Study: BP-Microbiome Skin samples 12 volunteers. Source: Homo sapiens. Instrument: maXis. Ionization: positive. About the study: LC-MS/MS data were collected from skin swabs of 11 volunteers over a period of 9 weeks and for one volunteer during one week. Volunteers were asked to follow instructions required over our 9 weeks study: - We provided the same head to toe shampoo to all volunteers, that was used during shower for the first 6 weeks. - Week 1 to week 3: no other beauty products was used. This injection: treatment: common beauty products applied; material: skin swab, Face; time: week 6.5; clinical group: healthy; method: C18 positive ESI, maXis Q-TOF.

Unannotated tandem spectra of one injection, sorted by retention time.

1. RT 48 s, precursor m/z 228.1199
Low [up to 8%] | 199.7699
Mid [8 to 33%] | 129.9709 / 167.0667 / 182.9496 / 187.9632 / 204.9704 / 213.1230
High [over 33%] | 182.9765 / 197.1514 / 210.0793 / 228.1176

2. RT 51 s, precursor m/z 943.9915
Mid [8 to 33%] | 214.1207 / 273.0030 / 314.0245 / 383.1103 / 440.8978 / 478.9699 / 742.0345 / 757.1105 / 807.7787 / 821.5895 / 874.9954 / 877.1608 / 898.2640 / 902.2484 / 908.7928
High [over 33%] | 797.4554 / 920.3597 / 943.9913

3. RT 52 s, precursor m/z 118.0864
High [over 33%] | 93.5547 / 118.0849

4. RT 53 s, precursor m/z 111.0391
Mid [8 to 33%] | 108.5376
High [over 33%] | 87.7187 / 90.5262 / 90.7173 / 91.0281 / 96.5080 / 98.5104 / 99.0140 / 99.5131 / 99.5285

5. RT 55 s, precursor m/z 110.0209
High [over 33%] | 96.0126 / 97.9782 / 99.0136

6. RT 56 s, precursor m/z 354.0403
Mid [8 to 33%] | 226.1029 / 338.6778 / 339.2415
High [over 33%] | 133.0553 / 156.0713 / 212.1502 / 223.1146 / 252.9643 / 311.0374 / 329.9075 / 338.3304

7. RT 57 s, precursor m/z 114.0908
Mid [8 to 33%] | 90.2465
High [over 33%] | 114.0919

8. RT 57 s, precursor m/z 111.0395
Mid [8 to 33%] | 97.0458
High [over 33%] | 88.0243 / 90.0030 / 92.9883 / 96.0082 / 99.0496 / 100.0433 / 105.9704 / 106.0154 / 108.0225

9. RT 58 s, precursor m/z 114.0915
Mid [8 to 33%] | 75.6722
High [over 33%] | 114.0910

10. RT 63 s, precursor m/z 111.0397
High [over 33%] | 96.0085 / 97.0262 / 99.0160 / 100.0135 / 100.0314

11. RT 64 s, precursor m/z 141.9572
High [over 33%] | 124.0721

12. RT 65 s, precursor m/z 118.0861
Mid [8 to 33%] | 116.9670 / 117.9775 / 118.0620
High [over 33%] | 118.0853

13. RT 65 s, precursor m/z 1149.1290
Mid [8 to 33%] | 163.0340 / 227.0843 / 229.1203 / 232.0723 / 249.0714 / 667.0021 / 690.9067 / 805.4470 / 834.3684 / 876.7428 / 887.7787 / 892.9276 / 900.1060 / 931.8420 / 979.6461 / 1002.8725 / 1143.9344
High [over 33%] | 228.1199

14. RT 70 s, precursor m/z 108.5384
High [over 33%] | 86.5053 / 87.0042 / 97.5143 / 98.5094

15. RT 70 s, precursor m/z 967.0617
Mid [8 to 33%] | 245.9344 / 249.0744 / 320.0026 / 359.0301 / 364.1181 / 416.8451 / 446.4752 / 506.9593 / 597.9496 / 677.9618 / 735.8145 / 789.9616 / 790.9788 / 904.7219 / 922.2058 / 922.9959
High [over 33%] | 550.9235 / 922.0076

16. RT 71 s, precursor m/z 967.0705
Mid [8 to 33%] | 247.9306 / 490.8944 / 545.9514 / 585.0986 / 713.9299 / 748.0085 / 782.3255 / 796.9332 / 841.9709 / 922.3206 / 923.0452 / 945.4662
High [over 33%] | 249.0493 / 250.9226 / 299.9571 / 361.9402 / 789.9848 / 922.0103

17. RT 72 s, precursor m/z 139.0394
Mid [8 to 33%] | 121.0285
High [over 33%] | 84.9573 / 98.9546 / 102.9692 / 115.9694 / 120.9816

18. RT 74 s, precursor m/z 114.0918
Low [up to 8%] | 92.4886
High [over 33%] | 85.0655 / 114.0934

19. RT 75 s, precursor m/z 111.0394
High [over 33%] | 87.0015 / 96.0086 / 98.5123 / 99.0120

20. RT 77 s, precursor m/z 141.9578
High [over 33%] | 82.0275 / 103.0359 / 106.9405 / 106.9651 / 123.0798

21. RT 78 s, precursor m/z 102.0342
Mid [8 to 33%] | 88.1194 / 97.1025
High [over 33%] | 79.0200 / 88.0232 / 97.0359

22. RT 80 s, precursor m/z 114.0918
Mid [8 to 33%] | 113.0584 / 114.0697 / 114.1111
High [over 33%] | 114.0918

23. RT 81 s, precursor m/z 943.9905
Low [up to 8%] | 505.8494 / 530.9729 / 591.7769 / 745.1452 / 814.1693 / 849.1902
Mid [8 to 33%] | 309.0172 / 312.9928 / 494.9412 / 740.3018 / 745.4600 / 765.8703 / 844.0018 / 847.1060 / 861.2592 / 910.0446 / 940.8438
High [over 33%] | 943.9862

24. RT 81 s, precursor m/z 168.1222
Mid [8 to 33%] | 116.9712
High [over 33%] | 89.0643 / 111.0789 / 133.0643 / 144.9565 / 148.0508 / 151.0963

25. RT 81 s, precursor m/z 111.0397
High [over 33%] | 88.0201 / 99.0164 / 99.1227 / 111.0412

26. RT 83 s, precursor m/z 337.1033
High [over 33%] | 114.1016 / 259.0967 / 274.1865 / 274.9013 / 300.9597 / 317.0470 / 317.0718 / 318.2694 / 321.1129

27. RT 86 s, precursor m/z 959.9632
Mid [8 to 33%] | 98.9586 / 456.0358 / 492.9755 / 506.0823 / 554.9154 / 570.9564 / 748.7806 / 821.8171 / 859.0444 / 866.9692 / 950.0071
High [over 33%] | 237.0715 / 656.9514 / 711.9552 / 877.5137 / 912.8602 / 957.9769 / 959.9586

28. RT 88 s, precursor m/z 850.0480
Mid [8 to 33%] | 232.9239 / 420.0005 / 466.9511 / 517.9576 / 597.0700 / 616.8261 / 628.9518 / 632.0117 / 676.0087 / 787.8788 / 802.4366 / 808.9795 / 809.0275 / 809.1349 / 813.2909
High [over 33%] | 404.0541 / 575.5637 / 807.9976

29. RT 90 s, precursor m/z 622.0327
Low [up to 8%] | 191.9742
Mid [8 to 33%] | 331.9431 / 414.9597 / 455.9676 / 457.8075 / 461.0971 / 558.0008 / 603.0351 / 620.0591
High [over 33%] | 263.9413 / 305.8593 / 307.9594 / 400.9510 / 622.0359

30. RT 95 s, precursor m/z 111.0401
High [over 33%] | 87.0071 / 88.0258 / 99.0120 / 104.9293 / 108.0205

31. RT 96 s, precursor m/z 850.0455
Mid [8 to 33%] | 319.9280 / 351.9166 / 461.0165 / 548.1928 / 576.1938 / 685.1448 / 739.9837 / 804.8774 / 847.9521
High [over 33%] | 160.9693 / 238.1472 / 318.0356 / 339.9301 / 359.9424 / 543.9608 / 761.9922 / 808.0076 / 850.0475

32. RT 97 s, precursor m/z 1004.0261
Mid [8 to 33%] | 227.0806 / 303.0985 / 343.0048 / 648.9258 / 748.9116 / 949.6768 / 996.7753
High [over 33%] | 80.9490 / 195.0633 / 450.2807 / 502.1815 / 822.7923 / 842.8194 / 847.3791 / 859.0681 / 886.3105 / 943.9949 / 944.9832

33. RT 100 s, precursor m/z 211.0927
Mid [8 to 33%] | 127.0167 / 186.9370
High [over 33%] | 105.0331 / 131.0269 / 149.0572 / 151.0949 / 170.0916 / 175.1006 / 175.1243 / 193.1191 / 193.1440 / 195.1216

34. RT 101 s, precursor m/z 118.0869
Mid [8 to 33%] | 117.0896 / 117.9645
High [over 33%] | 118.0857

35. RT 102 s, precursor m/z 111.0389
Low [up to 8%] | 79.0165 / 108.4630
Mid [8 to 33%] | 76.6298 / 87.0052 / 90.5282 / 98.4924 / 99.2911 / 99.5270
High [over 33%] | 98.5132 / 99.0100

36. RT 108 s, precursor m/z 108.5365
Mid [8 to 33%] | 79.1155
High [over 33%] | 86.0050 / 89.5085 / 97.5144 / 98.5107 / 99.4893

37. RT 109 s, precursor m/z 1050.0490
Mid [8 to 33%] | 114.1016 / 331.0565 / 367.2772 / 665.7087 / 679.6347 / 725.4009 / 843.8640 / 896.8284 / 921.7772 / 942.8395 / 945.0383 / 961.2285 / 966.4436 / 1007.1954 / 1023.3286 / 1023.9710
High [over 33%] | 129.0527 / 132.1132

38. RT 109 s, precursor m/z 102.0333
High [over 33%] | 75.8850 / 84.9591 / 85.0306 / 88.0187 / 88.8694

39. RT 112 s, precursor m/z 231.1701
Mid [8 to 33%] | 86.0953 / 97.0633 / 121.0241 / 174.9796 / 197.0088
High [over 33%] | 124.9638 / 185.9597 / 188.1157 / 191.1268 / 212.1645 / 213.1124 / 231.1718

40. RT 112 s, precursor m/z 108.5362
High [over 33%] | 87.0052 / 97.5154 / 98.5143

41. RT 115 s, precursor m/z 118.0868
Mid [8 to 33%] | 96.0086 / 100.1128
High [over 33%] | 118.0884

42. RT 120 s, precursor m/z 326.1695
Mid [8 to 33%] | 213.1183 / 228.9244 / 306.8443
High [over 33%] | 112.0893 / 117.0874 / 151.1193 / 152.1062 / 181.1283 / 219.0592 / 219.1945 / 264.1774 / 281.1430 / 282.1806 / 303.2854 / 307.2240 / 309.2238 / 324.1564 / 326.1724

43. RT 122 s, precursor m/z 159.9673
Mid [8 to 33%] | 134.0616
High [over 33%] | 95.0837 / 97.0653 / 97.9673 / 125.9882 / 133.9833 / 141.0920 / 141.9543 / 159.9695

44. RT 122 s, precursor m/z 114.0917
High [over 33%] | 114.0917

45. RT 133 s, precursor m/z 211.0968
Mid [8 to 33%] | 84.9573 / 167.0639 / 171.0365
High [over 33%] | 89.0616 / 95.0837 / 125.0571 / 149.0583 / 149.9436 / 153.0904 / 168.9397 / 169.1232 / 175.1079 / 193.1079 / 193.1383 / 195.1230 / 202.1170

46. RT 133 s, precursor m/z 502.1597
Mid [8 to 33%] | 106.0481 / 137.0603 / 172.0363 / 267.1745 / 300.1292 / 303.1225 / 345.2393 / 395.2238 / 396.1530 / 399.2254 / 420.1920 / 424.0271 / 457.2379 / 471.1187 / 487.2365 / 499.2141 / 500.2362
High [over 33%] | 502.1614

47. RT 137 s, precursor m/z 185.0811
Mid [8 to 33%] | 105.0372 / 120.9804 / 143.9961 / 145.0979 / 151.1022 / 161.9670 / 165.0402 / 166.9817
High [over 33%] | 85.0618 / 98.9625 / 125.0593 / 153.0516 / 154.0596 / 161.0474 / 163.1160 / 165.0581 / 169.0819 / 185.0840

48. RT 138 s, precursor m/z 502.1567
High [over 33%] | 173.1594 / 184.1182 / 229.0687 / 230.1320 / 235.0221 / 241.1346 / 257.1326 / 274.1274 / 275.0662 / 283.1364 / 295.1358 / 317.0931 / 326.1699 / 338.0596 / 369.1140 / 403.1196 / 442.2511 / 502.1586

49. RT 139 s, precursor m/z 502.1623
Mid [8 to 33%] | 160.1178 / 186.0817 / 191.0361 / 200.9909 / 207.0612 / 217.1302 / 256.9158 / 283.1195 / 283.1530 / 303.1709 / 309.1258 / 316.1557 / 370.1133 / 392.2298 / 435.7118 / 500.1740
High [over 33%] | 468.1547 / 502.1653

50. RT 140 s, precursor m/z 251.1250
Low [up to 8%] | 156.0711 / 205.8419
Mid [8 to 33%] | 96.0534 / 104.0676 / 143.0815 / 170.0526 / 173.0819 / 177.0896 / 205.1438 / 215.8929 / 229.0837 / 233.1302 / 235.1125 / 237.0990
High [over 33%] | 101.0618 / 217.1049 / 223.0224 / 251.1284

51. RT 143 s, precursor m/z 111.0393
Mid [8 to 33%] | 99.0130 / 99.5130 / 107.5127
High [over 33%] | 98.5128 / 99.5324

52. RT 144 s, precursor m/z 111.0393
Low [up to 8%] | 90.7135
Mid [8 to 33%] | 87.0015 / 98.6977 / 99.5307 / 106.0358
High [over 33%] | 98.5114

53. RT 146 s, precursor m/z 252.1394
Mid [8 to 33%] | 121.1007 / 203.8220
High [over 33%] | 139.0489 / 146.9693 / 148.1623 / 158.0793 / 187.1219 / 193.0804 / 193.1302 / 207.0617 / 211.0137 / 216.9370 / 217.1066 / 222.0824 / 252.1417

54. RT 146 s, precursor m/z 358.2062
High [over 33%] | 118.9533 / 130.1001 / 153.0561 / 163.0763 / 183.1027 / 201.0755 / 221.1650 / 227.1233 / 228.1280 / 229.0176 / 229.1139 / 248.9302 / 257.0658 / 269.0495 / 321.2556 / 341.1737 / 342.2283 / 356.2070

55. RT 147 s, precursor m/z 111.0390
High [over 33%] | 74.9769 / 88.0225 / 89.5077 / 90.5280 / 98.5149 / 99.5329 / 107.5210

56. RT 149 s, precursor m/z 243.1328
Mid [8 to 33%] | 84.0472 / 99.0396 / 151.0826 / 153.1125 / 180.1316 / 182.1194 / 187.0891 / 209.1120 / 209.1580 / 225.1113
High [over 33%] | 86.0934 / 132.1040 / 133.0988 / 183.0933 / 189.1176 / 198.1349 / 226.1744 / 243.1311

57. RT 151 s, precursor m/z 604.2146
Mid [8 to 33%] | 109.0289 / 182.0499 / 199.0593 / 201.1177 / 209.0861 / 227.0885 / 313.1618 / 341.2065 / 343.1052 / 372.9909 / 391.1045 / 395.0735 / 443.1585 / 531.0372 / 565.7240 / 578.1370 / 582.2838
High [over 33%] | 181.0483

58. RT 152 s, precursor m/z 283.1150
Mid [8 to 33%] | 99.0436 / 113.0761 / 123.1173 / 125.0838 / 125.9903 / 127.0704 / 133.0988 / 205.0555 / 225.1084 / 228.9935 / 247.1330 / 259.0136 / 260.9817 / 265.0957 / 266.1422 / 281.1428
High [over 33%] | 265.1357 / 283.1155

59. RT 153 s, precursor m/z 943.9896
Mid [8 to 33%] | 348.1339 / 453.1958 / 529.9385 / 607.0841
High [over 33%] | 251.1178 / 343.0966 / 440.0381 / 443.2382 / 512.1961 / 526.1241 / 605.1167 / 624.9299 / 695.3707 / 773.8135 / 783.1540 / 825.2969 / 827.3027 / 943.9916

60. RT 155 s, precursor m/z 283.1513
Mid [8 to 33%] | 95.0857 / 97.0693 / 101.0579 / 111.0853 / 122.0762 / 124.9549 / 149.1293 / 177.0897 / 185.1285 / 187.1137 / 197.0647 / 239.1360 / 242.0066 / 266.9180 / 281.1477
High [over 33%] | 251.0859 / 260.0909 / 283.1479

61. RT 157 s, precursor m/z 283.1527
Mid [8 to 33%] | 99.0456 / 143.1077 / 165.0837 / 213.1416 / 223.0938 / 225.1115 / 227.0394 / 248.9240 / 266.2526 / 267.1357 / 268.0820 / 281.1282
High [over 33%] | 97.1006 / 265.1400 / 266.1497 / 283.1509

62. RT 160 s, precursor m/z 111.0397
Mid [8 to 33%] | 98.9013
High [over 33%] | 88.0225 / 92.9864 / 96.0144 / 99.0144 / 109.0145

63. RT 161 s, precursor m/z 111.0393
Mid [8 to 33%] | 87.0775 / 96.5138 / 99.0100 / 107.5128
High [over 33%] | 96.0086 / 98.5126

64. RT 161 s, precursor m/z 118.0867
Mid [8 to 33%] | 99.0456
High [over 33%] | 118.0866

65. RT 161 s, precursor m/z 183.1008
Low [up to 8%] | 97.0634
Mid [8 to 33%] | 113.9658 / 118.9446 / 123.0450 / 141.9556 / 156.0737 / 165.1271 / 166.9843
High [over 33%] | 97.9683 / 155.0744 / 159.9687 / 159.9921 / 169.0224 / 177.9768 / 178.9835

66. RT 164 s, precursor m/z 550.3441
High [over 33%] | 133.0829 / 189.1096 / 210.9994 / 217.1451 / 234.9400 / 269.1638 / 311.1496 / 316.9023 / 337.1138 / 375.2023 / 389.0202 / 485.2250 / 527.4966 / 529.2619 / 533.3170 / 534.3154 / 540.9883 / 550.3444

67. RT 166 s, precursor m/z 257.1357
Mid [8 to 33%] | 117.0552 / 209.1064 / 244.0023
High [over 33%] | 111.0815 / 116.0294 / 131.0473 / 133.0370 / 140.0681 / 143.1006 / 205.1253 / 209.1495 / 217.0864 / 237.9233 / 238.7335 / 239.1429 / 244.0800 / 257.1377

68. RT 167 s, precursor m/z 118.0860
Mid [8 to 33%] | 90.5829
High [over 33%] | 118.0852

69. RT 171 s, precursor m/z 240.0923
Low [up to 8%] | 175.1136
Mid [8 to 33%] | 163.0871 / 169.8607 / 186.7982 / 192.0761 / 225.7888
High [over 33%] | 145.1002 / 163.0668 / 176.8991 / 181.1013 / 187.0863 / 199.9353 / 218.1067 / 224.1221 / 240.0906

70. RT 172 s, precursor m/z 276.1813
Mid [8 to 33%] | 248.0681
High [over 33%] | 99.0427 / 107.0844 / 125.0936 / 126.0951 / 143.1016 / 158.1442 / 172.1327 / 179.0845 / 181.0879 / 203.0846 / 241.1042 / 241.1474 / 242.1517 / 257.2472 / 259.0614 / 259.1126 / 264.0608

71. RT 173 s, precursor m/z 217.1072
Mid [8 to 33%] | 120.0856 / 141.0697 / 155.0719 / 159.0806 / 194.9827 / 199.1239
High [over 33%] | 85.0306 / 113.0740 / 129.0545 / 130.0388 / 153.0880 / 173.0781 / 174.0814 / 189.0957 / 201.0867 / 217.1032

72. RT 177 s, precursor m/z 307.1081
High [over 33%] | 101.0571 / 113.1353 / 121.0416 / 141.1712 / 154.0215 / 167.1075 / 175.1110 / 181.0505 / 205.1237 / 219.0148 / 220.0717 / 227.1979 / 238.0744 / 239.0282 / 251.1020 / 253.1853 / 279.0633 / 289.1689

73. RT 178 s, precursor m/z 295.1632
Mid [8 to 33%] | 95.0836 / 101.0598 / 137.0564 / 139.1098 / 150.1018 / 157.1209 / 157.1707 / 160.0599 / 164.1093 / 173.0965 / 181.0558 / 255.0138 / 269.9860 / 276.1915 / 277.1140 / 279.2036
High [over 33%] | 139.0520 / 295.1624

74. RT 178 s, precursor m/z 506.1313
High [over 33%] | 88.0746 / 133.1025 / 182.0496 / 182.0791 / 184.0534 / 191.1451 / 209.1559 / 247.1767 / 267.1575 / 313.1195 / 321.0808 / 327.1219 / 345.2023 / 371.2039 / 383.1955 / 451.2975 / 453.2464 / 506.1291
